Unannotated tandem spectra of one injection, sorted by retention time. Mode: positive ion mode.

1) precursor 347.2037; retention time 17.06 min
M/Z                  RelativeIntensity
151.0759             100
137.0597             28
205.1198             20
191.1067             18
163.1485             14
152.0796             12
177.0896             11
107.0850             9
95.0852              9
175.0801             8
81.0697              8
121.1042             7
217.1259             6
123.1172             6
159.0795             6
171.0864             5
189.0880             5
227.1294             5
138.0664             5
135.1118             5
199.1138             5
189.1176             5

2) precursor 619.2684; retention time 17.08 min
M/Z                  RelativeIntensity
619.2892             100

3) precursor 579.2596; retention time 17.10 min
M/Z                  RelativeIntensity
261.2227             100
353.2679             99
243.2096             31
354.2682             24
335.2575             19
262.2240             18
95.0876              12
163.1474             11
123.1129             10
149.1342             9
263.2226             9
244.2098             8
107.0827             8
165.1383             6
487.2383             6
109.0998             6
319.1701             6
165.1657             6
191.0059             6
285.2223             6
355.2777             6
209.1411             5

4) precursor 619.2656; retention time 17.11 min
M/Z                  RelativeIntensity
601.2855             100
475.1721             67
286.3395             65
275.2265             55
288.2853             52

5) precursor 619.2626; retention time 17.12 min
M/Z                  RelativeIntensity
489.1648             100
261.2231             87

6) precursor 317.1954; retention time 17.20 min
M/Z                  RelativeIntensity
161.0959             100
205.0868             93
191.0709             46
187.0769             46
147.0790             32
133.0652             20
219.1024             17
173.0582             16
192.0747             13
162.0975             12
177.0569             11
146.0738             7
206.0902             7
188.0780             7
175.1139             7
159.0802             6
171.0932             6
71.0867              5
129.0687             5
107.0483             5
148.0829             4
159.0451             4

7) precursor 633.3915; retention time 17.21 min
M/Z                  RelativeIntensity
205.0863             100
317.2094             52
191.0698             24
219.1033             20
299.2021             20
206.0913             15
318.2113             9
300.2047             6
233.1144             5
229.1570             4
192.0750             4
161.0948             4
371.0433             4
271.2056             3
243.1357             3

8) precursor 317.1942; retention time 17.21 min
M/Z                  RelativeIntensity
205.0854             100
161.0966             74
187.0739             58
191.0730             39
147.0822             28
133.0655             21
206.0910             18
177.0569             16
219.1041             16
173.0601             12
162.1003             10
175.1168             9
201.0908             8
71.0840              8
188.0822             7
219.1484             6
143.0882             6
107.0536             5
105.0716             5
146.0744             4
119.0846             4
220.1077             4

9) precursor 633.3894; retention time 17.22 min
M/Z                  RelativeIntensity
205.0863             100
317.2104             48
191.0705             24
206.0915             19
299.2016             17
219.1018             16
229.1625             9
318.2122             7
271.2025             5
597.3718             5
300.2041             5
207.0909             4
220.1169             4
319.2115             4
85.1041              3
177.0575             3
274.2408             3
487.2885             2

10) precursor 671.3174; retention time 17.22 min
M/Z                  RelativeIntensity
617.3132             100
618.3222             59
303.1253             48
635.3165             34
333.2175             19
207.0705             19
221.0841             16
315.1923             15
619.3182             15
304.1253             15
303.1930             12
636.3510             10
321.1310             10
301.1437             9
301.1093             8
205.0747             8
259.1503             8
655.4355             7
637.4006             7
208.0760             6
637.2822             6
653.3274             6

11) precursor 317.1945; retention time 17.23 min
M/Z                  RelativeIntensity
161.0954             100
205.0859             99
191.0702             56
187.0758             44
147.0824             30
219.1008             20
133.0648             19
173.0622             17
177.0543             16
162.0992             14
206.0897             8
175.1126             6
133.0988             6
201.0921             6
107.0498             6
146.0710             6
157.0795             5
171.0892             5
143.0838             5
119.0844             5
188.0801             5
145.0668             4

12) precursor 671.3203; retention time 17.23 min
M/Z                  RelativeIntensity
617.3070             100
303.1212             45
618.3094             43
635.3163             27
207.0709             23
315.1987             13
619.3230             12
636.3296             11
304.1261             10
285.1056             10
321.1339             9
221.0787             7
637.3149             7
319.1135             6
333.2016             6
599.3278             4
653.3900             4
303.2897             4
203.0650             4
219.0585             4
609.3192             4
316.1949             4

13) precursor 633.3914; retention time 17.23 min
M/Z                  RelativeIntensity
205.0860             100
317.2103             42
191.0678             22
219.0991             20
299.2026             19
206.0907             17
318.2150             16
271.2036             8
229.1536             6
598.3778             5
220.1096             4
192.0692             4
285.1013             3
569.3990             3
273.2076             3
284.0910             3
213.1588             3
247.1776             3
519.4927             3

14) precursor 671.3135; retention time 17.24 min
M/Z                  RelativeIntensity
617.3128             100
303.1214             73
618.3114             43
207.0645             25
635.3252             25
619.3002             15
304.1324             14
285.1092             13
333.2082             11
321.1337             11
636.3181             11
221.0871             10
315.1916             9
189.0465             8
316.2043             6
636.4176             6
616.9348             5
284.1141             4
191.0607             4
286.1091             4
334.1983             4
219.0757             4

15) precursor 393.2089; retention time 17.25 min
M/Z                  RelativeIntensity
221.0801             100
315.1955             59
203.0712             47
376.2566             25
333.2040             22
259.1285             18
207.0662             16
217.0853             15
181.0507             14
287.2012             13
205.0899             11
375.2153             11
222.1104             11
189.0596             10
235.0934             10
205.1298             9
222.0785             9
245.1537             9
247.1377             9
163.0404             8
316.1969             7
273.1915             7

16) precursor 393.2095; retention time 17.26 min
M/Z                  RelativeIntensity
221.0816             100
203.0699             48
315.1949             35
333.2086             19
259.1364             13
207.0641             13
376.2597             12
316.2061             9
217.0853             9
222.0857             8
181.0485             8
205.0855             6
163.0446             6
231.1078             6
245.1279             6
287.2013             6
375.2179             6
189.0547             6
235.0962             5
273.1901             5
204.0762             5
334.2128             5

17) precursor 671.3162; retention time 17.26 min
M/Z                  RelativeIntensity
617.3048             100
303.1227             66
618.3147             58
635.3200             30
221.0803             15
207.0672             12
315.1947             12
333.1995             12
285.1171             12
321.1295             11
619.3331             10
304.1275             9
636.3295             8
636.3872             7
189.0540             6
637.3478             6
208.0711             5
205.0455             5
334.2088             5
521.2796             4
275.1147             4
618.5371             4

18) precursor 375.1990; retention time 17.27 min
M/Z                  RelativeIntensity
203.0684             100
221.0812             63
315.2009             31
217.0917             14
259.1379             13
205.0810             11
231.1039             11
204.0704             11
189.0576             10
163.0386             10
245.1522             9
177.0579             9
207.0695             8
175.0690             7
302.1801             7
177.0872             7
222.0852             7
81.0707              7
181.0487             6
208.0729             6
292.1967             6
213.1220             5

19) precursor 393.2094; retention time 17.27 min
M/Z                  RelativeIntensity
221.0805             100
203.0706             60
315.1941             49
333.2083             19
222.0853             14
259.1319             13
316.1942             13
207.0682             9
181.0499             9
204.0737             9
235.1001             9
217.0864             8
231.1036             8
287.2034             8
375.2158             7
245.1163             6
205.0849             6
245.1521             6
273.1877             5
376.2514             5
163.0418             4
189.0591             4

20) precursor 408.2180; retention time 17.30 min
M/Z                  RelativeIntensity
221.0818             100
315.1945             79
203.0701             48
375.2210             47
333.2039             42
219.0645             21
331.1837             17
237.0807             13
259.1341             13
235.0925             12
217.0830             11
373.2133             11
273.1805             11
222.0819             10
231.0930             9
111.1207             9
391.2013             9
189.0518             8
207.0669             8
316.2053             8
313.1830             8
247.1005             7

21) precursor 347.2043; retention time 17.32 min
M/Z                  RelativeIntensity
203.1064             100
189.0922             21
159.1185             13
204.1084             13
217.1219             7
175.0761             6
171.0857             6
297.1740             6
131.0942             5
245.1539             5
199.1375             5
223.1070             5
172.0977             5
253.1837             4

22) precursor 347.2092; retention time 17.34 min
M/Z                  RelativeIntensity
203.1055             100
189.0888             15
204.1127             15
217.1183             13
297.1896             12
175.0751             12
159.1188             9
171.0808             9
190.0952             8
117.0719             7
329.1722             7
177.0909             5

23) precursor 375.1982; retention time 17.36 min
M/Z                  RelativeIntensity
203.0722             100
221.0809             85
315.1979             28
189.0557             18
259.1328             17
217.0806             12
222.0927             12
177.0587             12
205.0858             11
217.1146             11
316.1965             9
287.1945             9
207.0736             9
245.1463             9
204.0763             9
163.0383             9
231.1136             7
227.1418             7
245.1250             6
163.0712             6
333.2112             6
218.0967             5

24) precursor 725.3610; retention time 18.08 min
M/Z                  RelativeIntensity
393.1889             100
375.1784             75
221.0812             66
347.1844             58
707.3922             56
329.1729             54
315.1829             34
333.2087             31
297.1487             29
344.1581             28
722.5395             27
331.2017             27
333.2558             27
394.1913             26
193.0825             24
376.1712             23

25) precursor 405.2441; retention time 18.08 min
M/Z                  RelativeIntensity
205.0861             100
299.2042             17
206.0875             14
243.1696             11
191.0715             9
271.2012             9
229.1788             8
257.1873             7
219.1077             7
317.2186             7
161.0973             6
147.0886             5
215.0948             5
201.1208             5
220.1081             5
201.0931             5
221.1100             5
189.0873             4
217.1270             4

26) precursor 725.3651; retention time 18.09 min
M/Z                  RelativeIntensity
393.1877             100
707.3716             36
221.0797             28
333.1975             27
315.1831             26
394.2042             23
375.1837             22
343.1518             15
329.1751             13
376.1880             12
305.1362             11
708.3723             10
245.1098             10
223.0990             9
334.2430             9
673.2810             8
406.0846             7
359.1911             7
287.1870             6
361.1573             6
348.2261             6
181.0576             6

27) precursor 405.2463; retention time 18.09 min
M/Z                  RelativeIntensity
205.0880             100
299.1993             22
206.0904             19
229.1585             14
257.2021             13
219.1035             12
191.0701             10
243.1791             9
187.0765             8
161.0994             8
189.1251             8
71.0527              8
317.2235             8
243.1325             6
317.2715             6
215.1374             6
201.0865             6
318.2182             5
300.2133             5
179.0643             5
230.1609             5
189.0855             5

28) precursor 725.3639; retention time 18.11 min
M/Z                  RelativeIntensity
393.1891             100
375.1806             64
707.3636             41
333.2049             35
315.1935             34
329.1748             25
221.0813             24
297.1515             24
347.1821             24
343.1605             19
708.3895             19
394.1852             18
376.1830             13
709.3665             11
357.1809             11
693.3303             11
191.0704             10
361.1562             9
331.1878             8
344.1579             8
316.1968             8
351.2172             8

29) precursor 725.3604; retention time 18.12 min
M/Z                  RelativeIntensity
393.1875             100
375.1793             48
221.0808             46
707.3761             31
333.2013             28
394.1965             25
315.1909             24
315.1603             23
347.1842             15
343.1549             14
708.4024             13
203.0642             13
330.1852             11
344.1539             10
297.1479             9
361.1666             9
708.5353             9
287.2200             9
329.2692             9
223.1018             9
339.1516             9
329.1714             7

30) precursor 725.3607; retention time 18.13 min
M/Z                  RelativeIntensity
393.1893             100
375.1882             35
707.3821             31
221.0824             30
394.1960             24
333.1947             22
329.2104             15
708.3892             15
347.1882             14
315.1937             13
361.1459             12
343.1458             11
693.3628             10
207.0683             9
269.1116             8
297.1468             8
344.1650             8
316.2038             8
376.1994             8
235.0987             7
329.1788             7
395.2353             7

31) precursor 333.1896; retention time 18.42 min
M/Z                  RelativeIntensity
203.0694             100
221.0822             36
189.0538             32
315.1919             30
217.0888             17
316.2035             15
207.0698             12
204.0736             10
193.0457             7
163.0397             6
255.1162             6
177.0815             6
235.1104             6
107.0913             5
221.1800             5
208.0637             5

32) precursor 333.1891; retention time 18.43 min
M/Z                  RelativeIntensity
203.0703             100
189.0541             30
315.1936             29
221.0803             29
217.0849             21
204.0691             19
235.0943             14
207.0686             10
190.0575             8
222.0856             8
316.1906             7
231.1451             5
218.0827             4
159.0709             4
163.0447             4
242.1403             4
191.0648             4
231.1027             4
315.3182             4
217.2407             4

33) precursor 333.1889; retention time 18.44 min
M/Z                  RelativeIntensity
203.0703             100
189.0563             43
221.0809             38
315.1991             23
217.0846             18
207.0618             15
204.0723             11
235.0912             7
316.2001             6
190.0581             5
71.0853              4
231.0993             4
175.0736             4
208.0710             4
287.1994             4
163.0352             4
222.1501             3
191.1239             3
219.0894             3
218.0895             3
222.0852             3
191.0698             3

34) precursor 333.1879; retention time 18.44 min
M/Z                  RelativeIntensity
203.0703             100
189.0552             49
315.1928             31
221.0824             29
217.0892             19
204.0723             16
207.0668             12
235.0966             10
316.1968             8
163.0320             6
190.0623             5
259.1352             5
257.0984             4
71.0886              3
314.1812             3
273.1581             3
219.1130             3
201.0828             3
176.0832             3
193.0399             3
218.0910             3
222.0838             2

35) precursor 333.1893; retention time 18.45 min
M/Z                  RelativeIntensity
203.0703             100
189.0547             42
221.0805             30
315.1953             23
207.0666             16
217.0846             14
204.0731             11
316.1967             8
235.0950             7
190.0497             6
231.1001             6
222.0851             5
208.0824             4
231.1347             3
71.0864              3
205.0932             3
232.1454             3
163.0442             3
85.1012              2
236.0964             2
133.0657             2
243.1104             2

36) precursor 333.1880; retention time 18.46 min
M/Z                  RelativeIntensity
203.0702             100
189.0557             48
221.0802             37
315.1940             28
217.0859             22
204.0748             12
207.0667             9
235.0943             8
316.1969             7
222.0863             6
163.0379             6
218.0885             4
231.1015             4
69.0716              3
71.0854              3
257.1230             3
175.0398             2
191.0617             2
190.0547             2
205.0781             2
247.2059             2

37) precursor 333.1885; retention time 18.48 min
M/Z                  RelativeIntensity
203.0700             100
189.0551             47
221.0810             42
315.1926             31
207.0633             17
204.0738             14
217.0862             12
71.0842              6
222.0840             5
235.0957             5
316.1944             5
175.0731             5
163.0419             4
190.0580             4
208.0626             3
231.1007             3
231.1317             3
314.1871             3
159.1214             3
218.0888             3
205.0823             3
191.0637             2

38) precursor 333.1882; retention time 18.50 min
M/Z                  RelativeIntensity
203.0702             100
189.0557             36
315.1949             32
221.0811             30
217.0860             18
207.0654             16
204.0759             11
316.1975             7
222.0842             6
235.0974             5
257.1164             5
205.0816             4
71.0837              4
231.1399             4
231.1035             3
175.0804             3
163.0378             3
190.0643             2
191.0725             2
218.0881             2
245.1164             2
175.0325             2

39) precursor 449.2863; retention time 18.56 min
M/Z                  RelativeIntensity
419.2929             100
401.2839             68
420.2923             28
431.3017             24
402.2886             23
421.2980             11
331.1974             9
384.2566             8
400.3235             8
400.2728             8
403.2974             8
137.1022             8
109.1019             8
207.0673             7
267.2104             7
419.4002             6
286.1582             6
175.1077             6
413.2908             6
319.1964             6
281.1779             6
383.2598             5

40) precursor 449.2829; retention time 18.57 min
M/Z                  RelativeIntensity
419.2910             100
401.2806             88
420.2994             41
402.2819             33
431.2976             24
147.1277             12
400.2741             12
413.2930             10
421.3238             9
432.2993             8
422.2961             6
314.7397             6
293.1875             6
135.0972             5
153.0860             5
159.0919             5
244.1758             5
414.2934             5
237.1739             5

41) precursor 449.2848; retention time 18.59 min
M/Z                  RelativeIntensity
401.2846             100
419.2930             97
402.2884             36
420.2952             30
413.2841             18
431.2991             17
432.2914             13
400.2728             12
403.2880             10
243.1684             10
421.3093             9
177.1279             8
383.2652             7
305.2008             7
225.1575             7
331.1932             7
319.2044             6
187.1704             6
278.2058             6

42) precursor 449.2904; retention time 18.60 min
M/Z                  RelativeIntensity
401.2850             100
419.2935             73
402.2849             33
420.3013             26
400.2769             14
431.2908             11
403.2961             10
421.3210             10
135.0803             8
101.1015             6
109.0989             6
413.2930             6
267.1971             6
432.2971             5
177.1276             5
153.0938             5
171.1086             5

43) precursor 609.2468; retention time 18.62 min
M/Z                  RelativeIntensity
257.1192             100

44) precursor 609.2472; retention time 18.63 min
M/Z                  RelativeIntensity
305.2896             100

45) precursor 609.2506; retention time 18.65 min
M/Z                  RelativeIntensity
257.1277             100
257.1748             82
345.2180             69
575.3922             64

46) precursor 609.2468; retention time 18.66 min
M/Z                  RelativeIntensity
591.4241             100
494.4119             87
257.1246             78
231.1863             72
346.2413             72

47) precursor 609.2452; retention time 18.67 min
M/Z                  RelativeIntensity
257.1254             100
178.8927             63
95.0956              55
241.1675             48

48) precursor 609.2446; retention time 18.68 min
M/Z                  RelativeIntensity
257.1388             100
578.6332             74
259.1248             67

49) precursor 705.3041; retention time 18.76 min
M/Z                  RelativeIntensity
341.1019             100
342.1097             20
355.1229             13
373.1315             12
245.0414             11
703.3890             10
221.0800             8
231.0676             8
246.0394             7
315.1787             6
353.1771             6
203.0583             5
335.1739             5
355.1927             5

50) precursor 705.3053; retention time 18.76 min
M/Z                  RelativeIntensity
341.1016             100
342.1010             16
221.0824             12
245.0479             12
333.1967             11
373.1428             10
355.1146             10
315.2023             8
343.1467             5
231.0633             5
203.0802             5
358.1477             5
356.1333             5
644.2067             4

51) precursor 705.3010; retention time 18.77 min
M/Z                  RelativeIntensity
341.1013             100
373.1255             16
342.1069             13
355.1135             11
221.0865             8
245.0432             7
207.0668             6
374.1589             5
342.2721             5
325.1638             5
333.2068             4
256.1931             4
411.2694             4
343.1094             4

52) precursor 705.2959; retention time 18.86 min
M/Z                  RelativeIntensity
341.1039             100
342.1061             24
355.1123             16
373.1280             16
245.0448             13
221.0821             10
333.1870             7
231.0583             6
343.1049             6
609.9830             5
372.1309             4
253.2088             4
323.0948             4

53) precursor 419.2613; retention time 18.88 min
M/Z                  RelativeIntensity
205.0865             100
243.1701             19
85.0670              15
317.2060             14
219.1019             14
206.0893             11
215.1116             10
299.2086             10
215.1439             9
201.0919             8
271.1991             7
189.0933             6
300.3016             6
191.0668             6
229.1652             6
205.1962             6
299.3672             5

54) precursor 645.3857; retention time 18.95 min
M/Z                  RelativeIntensity
333.2041             100
221.0806             53
315.1963             23
277.1711             15
334.2035             15
205.1216             13
222.0945             9
203.0636             7
277.2553             6
351.2069             6
235.1174             6
261.1843             5

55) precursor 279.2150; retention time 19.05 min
M/Z                  RelativeIntensity
95.0851              100
67.0541              99
81.0699              92
109.1013             41
123.1193             27
69.0694              13
93.0690              12
107.0853             11
65.0364              8
96.0913              8
121.1032             8
135.1261             7
68.0624              7
149.1312             7
133.1013             6
91.0544              6
82.0732              6
145.1018             6
83.0844              5
79.0538              5
173.2028             5
105.0740             5

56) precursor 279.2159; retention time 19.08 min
M/Z                  RelativeIntensity
81.0694              100
67.0541              87
95.0859              72
109.1012             46
123.1184             19
79.0545              12
69.0689              10
93.0692              8
107.0849             8
121.1035             8
137.1372             5
68.0585              5
110.1019             5
131.0834             5
65.0379              5
83.0845              5
96.0880              4
82.0755              4
147.1147             4
135.1155             4
97.0647              3
105.0711             3

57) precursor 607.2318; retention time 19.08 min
M/Z                  RelativeIntensity
547.2558             100
555.3770             76
332.2750             71
579.2723             70
547.3575             67
605.4155             67
531.3416             65
590.2191             62

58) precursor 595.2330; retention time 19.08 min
M/Z                  RelativeIntensity
357.6867             100

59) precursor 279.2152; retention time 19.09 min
M/Z                  RelativeIntensity
81.0697              100
95.0857              76
67.0545              74
109.1019             49
123.1160             21
69.0694              10
79.0537              10
83.0861              8
121.1026             8
137.1325             7
93.0714              6
107.0861             6
82.0736              6
96.0899              5
110.1021             4
119.0849             4
131.0872             4
91.0538              4
149.1329             3
135.1175             3
124.1200             3
68.0581              3

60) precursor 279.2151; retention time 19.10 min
M/Z                  RelativeIntensity
81.0698              100
95.0859              96
67.0542              83
109.1025             51
123.1163             23
93.0693              12
107.0840             11
79.0534              10
137.1318             8
96.0890              8
69.0686              7
91.0537              6
110.1040             6
121.1033             6
68.0579              6
83.0843              6
82.0741              5
149.1312             4
135.1133             4
124.1191             4
119.0837             4
147.1210             4

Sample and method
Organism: Eremophila complanata
Mass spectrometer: micrOTOF-Q II
Phylogenetic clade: h14
Material: leaf extract
Setting: eremean
Study: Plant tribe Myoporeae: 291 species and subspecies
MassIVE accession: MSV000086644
